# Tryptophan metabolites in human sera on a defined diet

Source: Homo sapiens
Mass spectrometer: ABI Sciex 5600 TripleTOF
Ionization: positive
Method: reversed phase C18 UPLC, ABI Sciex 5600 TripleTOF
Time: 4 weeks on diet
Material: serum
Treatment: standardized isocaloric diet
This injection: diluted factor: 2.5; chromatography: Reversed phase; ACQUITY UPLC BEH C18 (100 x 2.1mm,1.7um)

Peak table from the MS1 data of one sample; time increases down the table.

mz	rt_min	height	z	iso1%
159.979	11.00	1.1e2	-	-
188.074	11.00	9.7e1	-	-
172.994	11.00	8.2e1	-	-
139.088	11.00	5.8e1	-	-
353.288	11.08	6.1e2	-	-
332.317	11.08	3.1e2	-	-
153.143	11.08	3.0e2	-	-
250.207	11.08	2.6e2	-	-
387.245	11.08	2.4e2	-	-
135.129	11.08	2.2e2	-	-
413.315	11.08	2.2e2	-	-
213.132	11.08	1.2e2	-	-
209.138	11.08	1.2e2	-	-
138.992	11.08	7.8e1	-	-
258.126	11.16	8.3e1	-	-
345.264	11.19	4.6e2	-	-
311.181	11.19	2.9e2	-	-
300.178	11.19	2.2e2	-	-
271.184	11.19	1.8e2	-	-
371.357	11.19	1.7e2	-	-
301.181	11.19	1.5e2	-	-
234.118	11.19	1.3e2	-	-
395.248	11.19	1.2e2	-	-
278.252	11.19	9.2e1	-	-
182.980	11.19	7.4e1	-	-
235.158	11.27	6.5e2	-	-
275.156	11.27	6.0e2	-	-
389.297	11.27	5.7e2	-	-
253.171	11.27	4.8e2	-	-
348.255	11.27	4.7e2	-	-
330.240	11.27	2.0e2	-	-
293.171	11.27	1.8e2	-	-
384.279	11.27	1.8e2	-	-
229.167	11.31	5.6e2	-	-
185.136	11.31	4.6e2	-	-
265.171	11.31	3.2e2	-	-
169.104	11.31	2.3e2	-	-
351.221	11.31	2.1e2	-	-
261.156	11.31	1.8e2	-	-
187.079	11.31	1.8e2	-	-
179.162	11.31	1.6e2	-	-
94.072	11.31	9.5e1	-	-
142.979	11.31	8.6e1	-	-
197.175	11.31	8.2e1	-	-
249.139	11.31	7.4e1	-	-
104.018	11.31	5.9e1	-	-
149.037	11.35	6.6e2	-	-
313.235	11.35	2.8e2	-	-
267.186	11.35	1.2e2	-	-
331.247	11.35	1.2e2	-	-
135.092	11.35	1.0e2	-	-
367.310	11.35	1.0e2	-	-
183.122	11.35	1.0e2	-	-
53.847	11.35	9.7e1	-	-
315.170	11.39	5.1e2	-	-
130.061	11.39	3.5e2	-	-
412.340	11.39	3.3e2	-	-
268.132	11.39	2.3e2	-	-
236.965	11.39	2.2e2	-	-
207.195	11.39	1.2e2	-	-
99.052	11.39	1.1e2	-	-
326.270	11.42	2.8e2	-	-
411.344	11.42	1.5e2	-	-
409.230	11.46	3.2e2	-	-
433.329	11.46	3.1e2	-	-
395.377	11.46	1.3e2	-	-
425.265	11.46	1.1e2	-	-
309.201	11.50	5.1e2	-	-
287.217	11.50	1.5e2	-	-
261.175	11.50	7.1e1	-	-
119.096	11.54	1.3e2	-	-
279.264	11.58	7.1e2	-	-
416.263	11.58	4.2e2	-	-
292.260	11.58	3.1e2	-	-
355.214	11.58	2.7e2	-	-
409.200	11.58	2.1e2	-	-
359.332	11.58	8.8e1	-	-
428.374	11.58	5.8e1	-	-
427.281	11.62	3.8e2	-	-
436.306	11.62	2.2e2	-	-
383.287	11.62	2.1e2	-	-
305.190	11.62	1.9e2	-	-
471.309	11.62	1.8e2	-	-
365.237	11.62	1.3e2	-	-
341.226	11.62	1.3e2	-	-
424.200	11.62	1.2e2	-	-
297.200	11.65	5.7e2	-	-
323.221	11.65	5.0e2	-	-
67.033	11.65	1.0e2	-	-
311.276	11.69	6.4e2	-	-
366.268	11.69	5.7e2	-	-
342.320	11.69	5.4e2	-	-
221.176	11.69	4.6e2	-	-
236.193	11.69	4.5e2	-	-
277.250	11.69	4.2e2	-	-
135.129	11.69	4.1e2	-	-
350.293	11.69	4.0e2	-	-
478.360	11.69	3.5e2	-	-
136.125	11.69	3.3e2	-	-
477.358	11.69	3.1e2	-	-
433.322	11.69	2.6e2	-	-
321.203	11.69	2.2e2	-	-
295.279	11.69	2.1e2	-	-
163.129	11.69	1.8e2	-	-
381.234	11.69	1.7e2	-	-
325.236	11.69	1.6e2	-	-
133.113	11.69	1.5e2	-	-
492.378	11.69	1.2e2	-	-
97.072	11.69	1.0e2	-	-
123.128	11.69	9.8e1	-	-
84.051	11.69	9.7e1	-	-
97.110	11.69	8.7e1	-	-
85.001	11.69	8.1e1	-	-
129.065	11.69	5.0e1	-	-
354.129	11.73	3.8e2	-	-
351.344	11.73	1.2e2	-	-
335.222	11.77	5.7e2	-	-
270.235	11.77	5.0e2	-	-
358.260	11.77	3.8e2	-	-
455.321	11.77	3.1e2	-	-
329.234	11.77	3.1e2	-	-
241.278	11.77	2.9e2	-	-
301.108	11.77	2.7e2	-	-
220.206	11.77	1.8e2	-	-
327.250	11.77	1.6e2	-	-
147.129	11.77	1.3e2	-	-
151.126	11.77	9.4e1	-	-
279.261	11.81	6.1e2	-	-
235.194	11.81	4.1e2	-	-
295.185	11.81	3.2e2	-	-
422.317	11.81	1.7e2	-	-
172.150	11.81	1.1e2	-	-
255.257	11.81	1.1e2	-	-
400.300	11.81	1.0e2	-	-
258.100	11.85	4.2e2	-	-
224.092	11.85	2.9e2	-	-
205.179	11.85	2.1e2	-	-
337.200	11.85	1.8e2	-	-
253.207	11.88	4.2e2	-	-
139.124	11.88	3.8e2	-	-
295.276	11.88	3.6e2	-	-
223.087	11.88	3.2e2	-	-
343.250	11.92	6.9e2	-	-
381.358	11.92	2.8e2	-	-
215.150	11.92	2.5e2	-	-
453.263	11.92	2.3e2	-	-
295.223	11.92	2.0e2	-	-
239.262	11.92	1.9e2	-	-
293.250	11.92	1.4e2	-	-
187.167	11.92	1.4e2	-	-
332.317	11.96	3.7e2	-	-
223.192	11.96	3.2e2	-	-
193.141	11.96	2.8e2	-	-
411.325	11.96	1.6e2	-	-
194.139	11.96	1.5e2	-	-
355.148	11.96	1.2e2	-	-
183.122	11.96	1.1e2	-	-
240.222	12.00	6.9e2	-	-
277.173	12.00	5.6e2	-	-
370.300	12.00	3.5e2	-	-
225.172	12.00	3.3e2	-	-
275.195	12.00	2.9e2	-	-
282.207	12.00	2.8e2	-	-
477.263	12.00	2.5e2	-	-
140.108	12.00	1.9e2	-	-
97.963	12.00	1.7e2	-	-
399.252	12.00	1.5e2	-	-
300.178	12.04	3.0e2	-	-
261.250	12.04	3.0e2	-	-
338.232	12.04	2.9e2	-	-
450.322	12.04	2.5e2	-	-
499.361	12.04	2.0e2	-	-
61.012	12.04	6.2e1	-	-
358.338	12.08	7.0e2	-	-
395.219	12.08	6.9e2	-	-
359.342	12.08	4.9e2	-	-
308.257	12.08	4.6e2	-	-
395.297	12.08	4.4e2	-	-
115.974	12.08	3.7e2	-	-
373.231	12.08	3.7e2	-	-
173.096	12.08	3.6e2	-	-
362.274	12.08	3.6e2	-	-
337.237	12.08	3.5e2	-	-
477.368	12.08	2.8e2	-	-
335.223	12.08	2.5e2	-	-
181.104	12.08	2.3e2	-	-
336.166	12.08	1.7e2	-	-
327.116	12.08	1.7e2	-	-
197.173	12.08	1.5e2	-	-
381.322	12.08	1.5e2	-	-
149.109	12.08	1.5e2	-	-
187.079	12.08	1.5e2	-	-
197.136	12.08	1.2e2	-	-
158.133	12.08	8.0e1	-	-
325.199	12.11	7.1e2	-	-
499.310	12.11	5.5e2	-	-
367.253	12.11	3.9e2	-	-
313.179	12.11	2.2e2	-	-
478.354	12.11	2.1e2	-	-
251.190	12.11	1.5e2	-	-
